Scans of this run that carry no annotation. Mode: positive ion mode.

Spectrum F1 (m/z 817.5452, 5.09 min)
mz | intensity
---: | ---:
163.113 | 104
179.105 | 158
219.175 | 453
364.187 | 113
470.223 | 270
475.258 | 104
493.482 | 87
526.287 | 195
582.373 | 126
632.327 | 220
638.449 | 112
688.398 | 1000
697.523 | 309
713.483 | 453
744.462 | 445
757.530 | 166
757.564 | 91
800.527 | 362

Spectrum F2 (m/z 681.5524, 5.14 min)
mz | intensity
---: | ---:
280.258 | 10
468.462 | 21
468.487 | 13
474.463 | 25
492.465 | 23
498.488 | 159
498.536 | 6
620.496 | 19
621.303 | 20
622.477 | 308
681.553 | 1000

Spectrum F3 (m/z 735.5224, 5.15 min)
mz | intensity
---: | ---:
184.081 | 67
186.072 | 52
444.217 | 81
459.778 | 35
514.450 | 81
636.412 | 55
638.420 | 42
638.457 | 204
638.484 | 97
654.404 | 169
676.455 | 86
677.570 | 72
677.651 | 29
697.527 | 547
705.514 | 343
706.020 | 29
733.212 | 112
735.515 | 1000

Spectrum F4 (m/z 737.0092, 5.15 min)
mz | intensity
---: | ---:
285.016 | 17
445.237 | 43
514.450 | 107
514.469 | 109
638.450 | 90
638.467 | 247
694.513 | 60
697.500 | 158
697.530 | 302
697.555 | 139
698.517 | 27
698.538 | 80
698.569 | 13
706.010 | 134
706.524 | 81
737.006 | 1000

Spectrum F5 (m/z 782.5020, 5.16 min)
mz | intensity
---: | ---:
184.073 | 86
514.462 | 140
638.452 | 268
697.521 | 1000
700.531 | 21
764.566 | 27

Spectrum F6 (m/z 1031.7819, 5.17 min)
mz | intensity
---: | ---:
615.465 | 55
694.500 | 39
723.567 | 30
935.425 | 51
1031.792 | 1000

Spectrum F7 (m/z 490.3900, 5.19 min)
mz | intensity
---: | ---:
83.085 | 92
100.113 | 633
328.255 | 118
328.276 | 39
361.206 | 41
391.294 | 43
407.225 | 44
490.384 | 1000

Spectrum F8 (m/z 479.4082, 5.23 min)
mz | intensity
---: | ---:
88.113 | 1000
89.116 | 240
419.243 | 78
419.347 | 35

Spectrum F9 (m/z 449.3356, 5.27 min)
mz | intensity
---: | ---:
59.063 | 474
271.129 | 59
366.219 | 69
419.238 | 570
419.289 | 123
449.340 | 1000

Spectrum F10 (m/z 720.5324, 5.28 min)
mz | intensity
---: | ---:
184.073 | 19
262.257 | 10
280.267 | 12
346.012 | 8
461.793 | 21
500.481 | 95
518.492 | 73
519.498 | 6
636.399 | 6
650.417 | 8
680.438 | 26
681.422 | 6
690.993 | 67
691.495 | 6
691.520 | 6
718.225 | 13
720.531 | 1000

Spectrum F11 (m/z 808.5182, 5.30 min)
mz | intensity
---: | ---:
184.073 | 50
540.477 | 143
643.426 | 16
664.465 | 219
723.542 | 744
746.528 | 17
749.511 | 20
790.564 | 17
808.527 | 1000

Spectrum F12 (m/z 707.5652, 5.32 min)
mz | intensity
---: | ---:
86.097 | 5
494.490 | 30
500.474 | 17
518.476 | 6
518.506 | 8
524.497 | 155
587.487 | 6
648.491 | 252
654.411 | 11
707.562 | 1000

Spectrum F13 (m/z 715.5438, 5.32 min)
mz | intensity
---: | ---:
86.094 | 43
524.480 | 79
524.503 | 79
524.523 | 39
540.473 | 200
648.488 | 615
648.521 | 204
662.364 | 59
664.444 | 220
664.485 | 399
665.443 | 30
697.539 | 182
707.539 | 152
707.573 | 1000
707.604 | 31
707.612 | 61

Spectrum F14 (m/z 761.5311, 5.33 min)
mz | intensity
---: | ---:
184.074 | 101
219.173 | 476
219.191 | 113
444.214 | 53
540.471 | 129
632.327 | 114
664.464 | 111
664.488 | 82
688.372 | 78
688.395 | 42
703.567 | 58
723.532 | 219
723.564 | 104
731.517 | 268
732.025 | 69
744.441 | 141
744.473 | 69
761.523 | 1000

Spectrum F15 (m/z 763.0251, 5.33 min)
mz | intensity
---: | ---:
184.080 | 35
444.216 | 37
540.463 | 155
540.485 | 61
541.494 | 41
664.455 | 22
664.485 | 67
665.470 | 22
720.516 | 164
720.569 | 53
723.496 | 35
723.537 | 468
723.589 | 35
724.546 | 47
724.588 | 47
732.008 | 59
732.046 | 100
763.025 | 1000

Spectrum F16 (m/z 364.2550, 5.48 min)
mz | intensity
---: | ---:
84.089 | 49
86.094 | 14
118.920 | 58
136.927 | 62
162.949 | 301
184.071 | 22
221.087 | 79
222.023 | 60
239.141 | 47
250.239 | 48
263.104 | 12
264.271 | 49
322.147 | 55
329.245 | 110
347.209 | 95
347.294 | 28
355.256 | 220
364.256 | 1000

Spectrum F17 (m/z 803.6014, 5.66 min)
mz | intensity
---: | ---:
184.073 | 28
203.143 | 24
219.175 | 1000
220.178 | 806
221.181 | 207
620.474 | 42
730.471 | 38
744.466 | 41
786.531 | 324
800.988 | 22

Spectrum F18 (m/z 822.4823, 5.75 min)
mz | intensity
---: | ---:
104.105 | 19
184.080 | 17
639.490 | 123
639.512 | 63
737.550 | 67
763.433 | 86
763.488 | 171
763.583 | 17
792.503 | 17
822.475 | 1000

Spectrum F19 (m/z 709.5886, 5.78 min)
mz | intensity
---: | ---:
131.007 | 5
184.070 | 6
496.500 | 23
502.487 | 15
502.511 | 10
520.500 | 7
526.506 | 70
526.531 | 61
526.551 | 5
526.568 | 17
650.500 | 155
650.527 | 144
650.585 | 8
709.579 | 1000

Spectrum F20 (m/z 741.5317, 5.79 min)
mz | intensity
---: | ---:
125.002 | 8
162.954 | 23
184.073 | 151
502.334 | 13
503.307 | 43
514.460 | 9
542.497 | 22
558.454 | 40
558.477 | 20
666.511 | 10
682.435 | 67
682.466 | 159
703.589 | 30
704.564 | 28
725.569 | 56
726.561 | 33
739.159 | 15
741.528 | 1000

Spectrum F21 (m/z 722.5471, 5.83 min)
mz | intensity
---: | ---:
184.073 | 18
264.271 | 20
280.263 | 15
346.012 | 7
462.792 | 9
462.810 | 9
502.498 | 85
520.504 | 73
520.571 | 6
521.512 | 7
521.525 | 6
638.426 | 11
652.454 | 10
682.438 | 25
693.011 | 72
693.516 | 14
720.251 | 16
722.547 | 1000

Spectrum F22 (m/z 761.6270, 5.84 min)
mz | intensity
---: | ---:
184.072 | 318
703.573 | 1000
761.637 | 78

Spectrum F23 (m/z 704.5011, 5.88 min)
mz | intensity
---: | ---:
125.000 | 49
184.073 | 1000
185.076 | 314
686.567 | 86
702.330 | 55

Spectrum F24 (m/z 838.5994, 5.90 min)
mz | intensity
---: | ---:
184.074 | 107
780.553 | 1000
838.607 | 259

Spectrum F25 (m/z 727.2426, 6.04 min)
mz | intensity
---: | ---:
69.071 | 31
146.981 | 45
184.072 | 239
299.261 | 80
522.506 | 84
543.479 | 86
544.493 | 331
544.509 | 43
544.529 | 32
585.468 | 67
586.483 | 800
586.502 | 164
586.513 | 131
586.537 | 67
668.484 | 1000
668.543 | 119
706.524 | 74
725.536 | 25

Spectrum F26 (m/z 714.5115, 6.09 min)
mz | intensity
---: | ---:
125.016 | 20
184.073 | 173
573.485 | 1000
714.514 | 778

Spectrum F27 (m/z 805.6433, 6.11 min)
mz | intensity
---: | ---:
146.981 | 54
184.074 | 753
600.506 | 69
621.487 | 160
622.487 | 790
645.469 | 41
745.479 | 103
746.478 | 1000
780.557 | 49
782.568 | 231

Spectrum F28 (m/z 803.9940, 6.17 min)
mz | intensity
---: | ---:
146.981 | 44
184.073 | 427
184.093 | 45
185.070 | 35
478.326 | 61
599.489 | 30
599.513 | 36
621.484 | 997
745.473 | 1000
780.560 | 74
782.563 | 190
783.554 | 23
783.575 | 88
783.604 | 32
784.556 | 46
784.582 | 23
801.973 | 28
802.001 | 61

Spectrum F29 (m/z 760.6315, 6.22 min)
mz | intensity
---: | ---:
124.999 | 44
184.072 | 1000
185.075 | 430
186.076 | 196
758.145 | 87

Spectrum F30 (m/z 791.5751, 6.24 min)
mz | intensity
---: | ---:
125.000 | 6
184.073 | 152
185.077 | 22
506.346 | 7
650.486 | 11
650.529 | 37
663.423 | 6
733.575 | 12
759.569 | 7
774.549 | 6
782.570 | 86
783.568 | 107
789.019 | 9
791.576 | 1000

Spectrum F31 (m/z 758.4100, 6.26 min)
mz | intensity
---: | ---:
86.098 | 51
125.000 | 127
166.061 | 32
184.072 | 1000
184.859 | 93
184.966 | 65
185.064 | 95
185.168 | 78
478.327 | 35
496.338 | 102
502.329 | 43
575.500 | 44
756.150 | 253

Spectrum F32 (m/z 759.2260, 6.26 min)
mz | intensity
---: | ---:
86.098 | 32
125.000 | 86
184.073 | 1000
184.963 | 28
185.075 | 355
496.337 | 27
497.341 | 31
576.507 | 22
757.148 | 155

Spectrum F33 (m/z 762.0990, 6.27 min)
mz | intensity
---: | ---:
125.000 | 49
184.073 | 1000
185.076 | 404
186.078 | 369
187.081 | 54
759.564 | 36

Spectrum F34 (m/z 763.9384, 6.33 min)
mz | intensity
---: | ---:
184.073 | 192
185.076 | 100
186.077 | 119
187.080 | 44
579.535 | 671
623.500 | 1000

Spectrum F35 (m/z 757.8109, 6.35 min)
mz | intensity
---: | ---:
125.000 | 21
184.073 | 1000
185.077 | 28
756.144 | 100

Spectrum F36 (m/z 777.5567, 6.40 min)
mz | intensity
---: | ---:
184.073 | 344
185.083 | 77
443.251 | 61
478.262 | 64
478.331 | 667
502.331 | 1000
503.312 | 92
521.317 | 67
575.493 | 259
575.519 | 108
594.516 | 171
605.538 | 237
636.513 | 74
640.252 | 111
649.423 | 480
718.501 | 78
737.446 | 143
775.131 | 49

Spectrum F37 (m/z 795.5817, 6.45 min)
mz | intensity
---: | ---:
184.072 | 160
579.532 | 979
623.495 | 25
654.550 | 40
736.504 | 29
747.493 | 84
778.561 | 139
784.583 | 469
785.561 | 23
785.596 | 32
795.582 | 1000

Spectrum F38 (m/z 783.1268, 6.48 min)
mz | intensity
---: | ---:
184.073 | 1000
185.077 | 114
758.568 | 44
759.576 | 43
780.552 | 39
781.062 | 43
781.549 | 35

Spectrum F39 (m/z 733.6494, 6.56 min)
mz | intensity
---: | ---:
125.000 | 23
184.073 | 1000
185.077 | 324
186.077 | 136
715.599 | 55
731.277 | 36

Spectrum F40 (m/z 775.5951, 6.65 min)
mz | intensity
---: | ---:
184.073 | 510
185.076 | 174
186.078 | 130
385.274 | 877
386.277 | 1000
390.278 | 499
391.280 | 420
509.290 | 59
634.529 | 450
757.539 | 79
773.077 | 56

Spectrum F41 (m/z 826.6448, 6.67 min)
mz | intensity
---: | ---:
184.073 | 133
768.586 | 1000
826.632 | 434

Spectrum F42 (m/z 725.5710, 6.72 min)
mz | intensity
---: | ---:
203.179 | 51
266.286 | 49
267.288 | 37
269.226 | 32
270.229 | 36
279.266 | 41
280.272 | 30
361.274 | 773
362.275 | 1000
364.261 | 627
365.264 | 439
438.300 | 26
484.285 | 49
485.287 | 78
583.513 | 40
584.511 | 593
707.526 | 50
723.224 | 39

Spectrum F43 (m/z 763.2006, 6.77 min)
mz | intensity
---: | ---:
184.073 | 1000
185.076 | 390
186.077 | 262
187.082 | 36
761.144 | 81

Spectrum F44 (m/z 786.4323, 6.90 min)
mz | intensity
---: | ---:
86.098 | 40
125.000 | 108
166.062 | 24
184.073 | 1000
184.857 | 56
184.963 | 63
185.066 | 34
185.169 | 54
502.329 | 33
506.360 | 25
524.370 | 79
603.532 | 33
784.093 | 225

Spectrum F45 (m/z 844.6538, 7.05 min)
mz | intensity
---: | ---:
184.073 | 104
786.598 | 1000

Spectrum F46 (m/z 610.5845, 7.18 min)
mz | intensity
---: | ---:
59.063 | 223
266.990 | 12
283.261 | 12
312.262 | 28
313.257 | 31
337.292 | 13
338.266 | 20
338.278 | 10
339.268 | 26
339.292 | 59
355.099 | 47
575.493 | 192
593.511 | 103
608.650 | 17
610.589 | 1000

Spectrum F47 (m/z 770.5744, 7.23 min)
mz | intensity
---: | ---:
184.073 | 1000
629.550 | 711
768.150 | 35

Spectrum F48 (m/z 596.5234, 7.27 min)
mz | intensity
---: | ---:
57.074 | 54
165.128 | 37
277.173 | 98
277.194 | 30
299.260 | 117
337.282 | 55
463.416 | 199
519.476 | 1000
529.448 | 103
529.477 | 70
547.472 | 708
547.507 | 46
561.480 | 80
561.500 | 183
579.494 | 665
579.573 | 39
579.680 | 29
596.529 | 811

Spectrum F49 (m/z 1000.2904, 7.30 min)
mz | intensity
---: | ---:
341.019 | 15
342.012 | 45
355.074 | 62
357.086 | 129
371.097 | 47
372.094 | 63
373.092 | 63
429.081 | 102
430.086 | 68
431.089 | 91
446.119 | 121
447.110 | 17
447.130 | 35
762.629 | 23
965.246 | 144
965.274 | 51
1000.294 | 1000

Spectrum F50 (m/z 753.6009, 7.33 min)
mz | intensity
---: | ---:
203.178 | 43
269.227 | 48
270.230 | 34
294.320 | 53
295.318 | 50
308.305 | 36
331.285 | 34
361.273 | 867
362.276 | 1000
392.292 | 611
393.292 | 698
467.336 | 38
484.277 | 55
485.286 | 90
612.541 | 561
735.547 | 101

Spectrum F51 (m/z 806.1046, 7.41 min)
mz | intensity
---: | ---:
184.074 | 188
346.004 | 14
504.354 | 25
578.593 | 9
605.546 | 18
663.991 | 10
665.586 | 39
747.491 | 15
764.516 | 31
776.578 | 42
791.612 | 21
804.016 | 16
806.113 | 1000

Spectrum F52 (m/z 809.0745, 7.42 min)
mz | intensity
---: | ---:
184.074 | 286
184.088 | 146
624.561 | 228
625.515 | 393
625.561 | 393
625.586 | 384
626.511 | 331
626.573 | 228
649.494 | 127
748.568 | 792
749.511 | 657
749.562 | 1000
750.546 | 657
750.580 | 272
751.516 | 386
784.610 | 603
788.870 | 186
790.653 | 279

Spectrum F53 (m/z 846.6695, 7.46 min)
mz | intensity
---: | ---:
184.073 | 191
787.546 | 22
788.613 | 1000

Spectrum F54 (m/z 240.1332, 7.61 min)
mz | intensity
---: | ---:
57.935 | 19
85.041 | 305
85.053 | 71
105.037 | 32
114.031 | 33
115.015 | 60
127.048 | 35
127.087 | 695
138.053 | 22
149.022 | 90
156.078 | 116
163.081 | 59
198.082 | 26
198.096 | 74
198.121 | 52
198.143 | 26
223.146 | 111
240.135 | 1000

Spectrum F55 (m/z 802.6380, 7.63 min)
mz | intensity
---: | ---:
184.073 | 1000
185.076 | 197
186.078 | 117
604.599 | 68
622.613 | 306
640.624 | 658
759.534 | 56
784.671 | 35

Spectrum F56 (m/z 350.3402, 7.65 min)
mz | intensity
---: | ---:
86.094 | 25
112.073 | 36
124.035 | 23
168.140 | 9
189.108 | 9
227.212 | 41
267.118 | 33
332.228 | 37
332.992 | 12
333.007 | 19
333.207 | 49
333.293 | 74
350.340 | 1000

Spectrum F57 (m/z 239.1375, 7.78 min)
mz | intensity
---: | ---:
59.051 | 161
84.082 | 548
102.090 | 252
105.032 | 509
110.021 | 204
117.090 | 129
127.046 | 202
127.081 | 202
138.095 | 246
154.083 | 148
155.044 | 329
155.101 | 186
163.069 | 172
163.080 | 520
170.091 | 214
197.092 | 1000
197.136 | 168
222.160 | 445

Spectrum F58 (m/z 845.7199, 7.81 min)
mz | intensity
---: | ---:
184.073 | 179
683.641 | 23
786.549 | 21
787.669 | 1000
845.713 | 298

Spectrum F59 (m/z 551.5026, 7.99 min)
mz | intensity
---: | ---:
71.088 | 18
85.101 | 7
109.104 | 16
133.067 | 9
133.098 | 9
189.158 | 11
203.136 | 15
239.232 | 16
256.268 | 53
284.294 | 46
551.504 | 1000

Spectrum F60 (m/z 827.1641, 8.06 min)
mz | intensity
---: | ---:
125.000 | 26
184.073 | 1000
601.619 | 24
618.610 | 21
767.612 | 23
797.629 | 42
809.687 | 42
825.090 | 22
827.158 | 845

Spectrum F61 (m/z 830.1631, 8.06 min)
mz | intensity
---: | ---:
184.074 | 457
185.078 | 53
640.577 | 54
640.629 | 54
641.640 | 54
652.591 | 146
653.603 | 55
668.641 | 59
764.580 | 214
764.627 | 107
765.587 | 381
771.489 | 48
776.600 | 72
777.613 | 100
823.664 | 1000
824.669 | 719
825.711 | 49
830.157 | 669

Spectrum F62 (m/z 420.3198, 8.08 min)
mz | intensity
---: | ---:
71.093 | 30
104.123 | 29
136.929 | 49
150.026 | 31
162.946 | 150
222.022 | 65
264.266 | 109
297.007 | 61
309.050 | 38
313.003 | 88
325.035 | 112
337.163 | 65
337.202 | 26
367.318 | 27
385.347 | 61
385.372 | 28
411.312 | 281
420.320 | 1000

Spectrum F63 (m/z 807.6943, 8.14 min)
mz | intensity
---: | ---:
184.074 | 32
185.081 | 10
606.598 | 5
624.496 | 9
624.560 | 32
624.590 | 12
624.620 | 33
624.651 | 24
748.471 | 11
748.509 | 16
748.550 | 53
748.622 | 143
780.552 | 6
805.067 | 6
805.105 | 9
807.685 | 1000

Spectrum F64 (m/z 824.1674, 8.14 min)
mz | intensity
---: | ---:
184.074 | 73
640.598 | 528
641.604 | 432
764.592 | 706
765.595 | 1000
824.169 | 119

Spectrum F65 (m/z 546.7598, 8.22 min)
mz | intensity
---: | ---:
149.082 | 37
161.091 | 97
165.052 | 59
203.100 | 36
221.125 | 46
247.167 | 161
259.180 | 49
261.148 | 194
261.155 | 25
276.170 | 663
486.461 | 135
529.465 | 1000

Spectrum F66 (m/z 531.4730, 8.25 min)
mz | intensity
---: | ---:
71.094 | 137
107.048 | 580
149.061 | 530
149.075 | 464
163.116 | 762
165.053 | 279
167.070 | 748
205.147 | 311
221.114 | 403
419.342 | 1000
448.251 | 345
475.405 | 591
475.418 | 118
475.427 | 710
513.477 | 369

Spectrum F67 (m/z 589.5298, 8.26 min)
mz | intensity
---: | ---:
59.063 | 186
221.107 | 19
314.248 | 14
369.355 | 59
370.354 | 59
569.805 | 73
571.540 | 18
589.537 | 1000

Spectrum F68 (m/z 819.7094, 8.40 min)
mz | intensity
---: | ---:
184.073 | 111
185.076 | 40
186.077 | 37
187.080 | 8
429.229 | 9
760.532 | 10
760.612 | 16
760.666 | 6
801.693 | 11
815.668 | 6
815.709 | 15
819.705 | 1000

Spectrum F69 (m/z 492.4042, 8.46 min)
mz | intensity
---: | ---:
100.111 | 37
102.128 | 1000
149.021 | 71
149.055 | 25
251.042 | 83
307.104 | 76
363.173 | 273
391.288 | 24
419.232 | 143
419.343 | 69
434.344 | 44
475.187 | 27
475.298 | 355
475.325 | 33
492.402 | 423

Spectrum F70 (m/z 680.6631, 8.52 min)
mz | intensity
---: | ---:
59.063 | 74
369.352 | 87
381.309 | 132
383.315 | 487
407.308 | 146
435.344 | 260
435.369 | 102
439.202 | 64
495.271 | 177
547.469 | 136
551.326 | 186
575.489 | 230
604.594 | 104
607.374 | 61
607.398 | 162
663.454 | 857
663.582 | 57
680.659 | 1000

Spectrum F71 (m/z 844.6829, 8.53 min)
mz | intensity
---: | ---:
184.074 | 94
201.029 | 7
243.080 | 13
351.133 | 33
407.208 | 11
463.253 | 8
645.463 | 18
654.606 | 8
668.647 | 12
771.596 | 7
778.601 | 26
778.638 | 8
785.552 | 7
786.571 | 11
792.620 | 12
827.672 | 72
837.679 | 124
844.677 | 1000

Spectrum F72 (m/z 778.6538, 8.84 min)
mz | intensity
---: | ---:
164.987 | 17
193.016 | 24
209.011 | 27
221.047 | 147
237.044 | 36
461.292 | 57
473.330 | 240
489.331 | 24
491.347 | 36
579.537 | 23
701.579 | 23
713.579 | 42
725.609 | 99
731.584 | 28
743.622 | 865
760.649 | 24
761.635 | 102
778.660 | 1000

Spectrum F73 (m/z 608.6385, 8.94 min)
mz | intensity
---: | ---:
268.299 | 204
286.309 | 31
340.357 | 64
590.580 | 5
590.624 | 255
591.397 | 6
591.573 | 7
591.602 | 19
591.638 | 6
608.635 | 1000

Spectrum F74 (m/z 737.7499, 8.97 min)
mz | intensity
---: | ---:
88.113 | 268
179.001 | 49
180.000 | 40
264.271 | 31
431.275 | 29
432.283 | 79
579.522 | 41
632.627 | 141
650.647 | 113
677.540 | 28
684.559 | 48
684.597 | 22
702.540 | 42
702.573 | 223
720.507 | 75
720.593 | 87
735.204 | 26
737.746 | 1000

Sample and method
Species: Homo sapiens
Study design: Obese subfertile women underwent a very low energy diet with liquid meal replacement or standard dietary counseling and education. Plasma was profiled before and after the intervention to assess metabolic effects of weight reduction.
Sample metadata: material: plasma
Data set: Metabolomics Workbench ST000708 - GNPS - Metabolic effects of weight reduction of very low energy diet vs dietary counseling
